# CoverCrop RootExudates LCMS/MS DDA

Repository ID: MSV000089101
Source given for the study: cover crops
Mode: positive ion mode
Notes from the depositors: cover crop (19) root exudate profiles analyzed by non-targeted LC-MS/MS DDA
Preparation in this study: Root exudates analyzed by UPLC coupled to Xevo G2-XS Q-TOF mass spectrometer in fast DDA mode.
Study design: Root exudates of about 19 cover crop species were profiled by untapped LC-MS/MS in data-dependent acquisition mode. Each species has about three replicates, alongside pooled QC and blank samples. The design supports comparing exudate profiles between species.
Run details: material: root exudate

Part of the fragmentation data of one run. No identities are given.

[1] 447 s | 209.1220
179.107:48.5
180.105:3.4
180.115:7.0
193.123:13.9
194.132:100.0
195.131:6.7

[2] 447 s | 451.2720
85.068:3.5
91.059:3.6
133.105:6.8
134.105:6.3
151.118:3.5
154.116:4.3
157.095:3.8
172.139:4.0
184.077:3.7
187.063:3.2
189.046:3.6
237.118:8.5
251.097:3.2
264.123:3.4
272.115:4.0
305.135:3.6
307.060:3.7
334.182:3.4
339.186:3.4
345.167:3.6
361.182:4.1
369.191:3.5
369.223:100.0
369.238:18.5
370.229:8.1
376.445:6.2
394.099:7.3
423.112:4.0

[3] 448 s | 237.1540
67.061:17.2
69.035:12.0
69.074:19.0
81.075:12.8
91.056:22.8
93.071:32.1
95.088:51.6
105.070:36.4
109.104:45.6
111.081:16.6
119.088:32.9
121.103:66.7
121.111:14.8
123.078:18.6
123.084:19.8
123.115:14.0
131.092:14.0
135.127:14.2
137.096:100.0
151.108:15.3
161.133:17.2
177.140:13.8
179.149:25.7
201.173:12.6
208.113:17.6
209.121:13.3
222.126:25.5
223.135:20.8

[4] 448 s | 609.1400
160.076:4.4
160.086:8.3
171.003:5.0
207.066:17.5
229.048:100.0
229.061:18.7
230.056:13.3
263.158:4.0
265.104:45.8
273.081:5.5
343.100:4.5
353.084:4.5
371.141:4.4
373.134:4.8
375.192:4.9
380.198:4.4
413.221:4.1
414.221:4.5
433.145:5.2
438.147:7.0
449.267:7.2
478.580:4.1
492.189:5.7
547.184:4.8
573.869:8.8
578.237:4.8
590.393:9.8
591.327:4.2

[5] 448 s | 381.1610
85.025:9.7
93.077:15.6
101.024:14.1
107.088:10.4
123.087:11.9
131.057:9.3
133.104:9.3
143.031:100.0
144.041:20.1
159.080:18.2
159.118:18.6
179.071:9.3
211.170:80.7
221.029:9.7
227.081:16.7
248.021:14.9
258.076:10.8
260.105:12.6
277.100:10.4
295.078:10.0
295.156:14.5
300.676:10.0
304.179:9.7
307.123:10.4
320.722:12.3
323.165:14.2
323.175:10.6
323.193:14.5

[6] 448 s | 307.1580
83.088:29.9
109.075:58.8
115.051:24.7
119.084:48.4
121.102:27.8
133.099:55.6
137.180:49.5
155.019:61.9
169.105:66.0
171.112:24.7
177.169:24.7
177.965:34.0
180.175:100.0
181.068:65.0
185.141:26.8
187.079:26.8
189.156:29.9
190.070:58.8
196.081:39.2
204.960:25.8
208.164:45.4
225.080:31.9
232.145:37.1
233.075:24.7
237.093:38.1
261.100:33.2
262.216:37.1
262.250:40.2

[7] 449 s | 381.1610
86.103:21.1
91.063:14.7
100.114:12.5
112.119:27.2
115.036:18.3
133.065:12.5
136.081:11.5
143.039:26.2
149.071:15.8
170.097:11.5
211.167:100.0
217.157:20.1
241.179:12.5
247.132:16.5
248.093:19.7
251.161:21.9
253.110:19.8
254.046:14.3
274.143:15.0
279.158:20.8
284.025:16.5
284.249:10.7
308.134:14.7
323.217:10.7
324.127:13.6
324.142:14.0
332.099:13.3
334.257:11.5

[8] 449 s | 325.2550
69.076:4.2
79.060:4.0
83.081:5.8
97.098:5.0
98.098:5.3
98.983:7.8
98.989:8.3
100.112:21.1
108.050:5.5
109.104:5.0
112.117:4.4
121.100:5.5
123.084:5.6
138.135:4.5
156.112:7.3
163.113:7.1
163.148:26.3
180.174:100.0
181.107:7.6
181.181:5.6
191.147:5.6
194.100:4.5
208.167:75.8
208.191:7.5
209.062:6.9
209.180:5.1
222.097:4.2
289.183:5.3

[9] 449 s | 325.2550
83.089:11.2
93.069:7.3
95.085:5.7
96.085:6.2
97.102:13.5
98.098:8.8
98.984:14.8
98.989:11.7
100.114:10.7
107.090:9.2
111.085:6.6
111.109:4.9
121.109:5.9
124.106:5.3
135.123:12.2
138.128:10.4
141.078:10.9
150.033:5.8
163.160:4.9
180.175:69.0
185.101:5.7
190.166:9.7
208.171:100.0
209.177:5.8
243.894:5.7
252.223:6.1
256.118:6.4
285.108:10.0

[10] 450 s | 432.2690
136.061:100.0
137.071:3.0

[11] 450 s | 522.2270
160.078:4.0
226.095:3.1
257.109:4.4
343.155:14.8
402.167:3.7
460.212:100.0
461.216:29.7
491.232:4.0
491.249:3.6

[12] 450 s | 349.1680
109.105:8.6
115.055:12.0
145.054:8.6
181.086:14.9
182.980:8.6
187.154:12.0
193.083:49.4
207.087:9.7
211.104:10.9
213.240:11.7
215.089:8.9
222.057:9.7
233.114:11.4
233.168:15.7
249.148:13.4
273.149:12.0
288.179:10.0
291.155:100.0
291.175:39.7
292.162:19.0
305.125:11.1
305.180:16.6
309.188:11.4
331.183:55.3
331.203:33.4
331.230:22.6
332.191:14.0
334.078:9.1
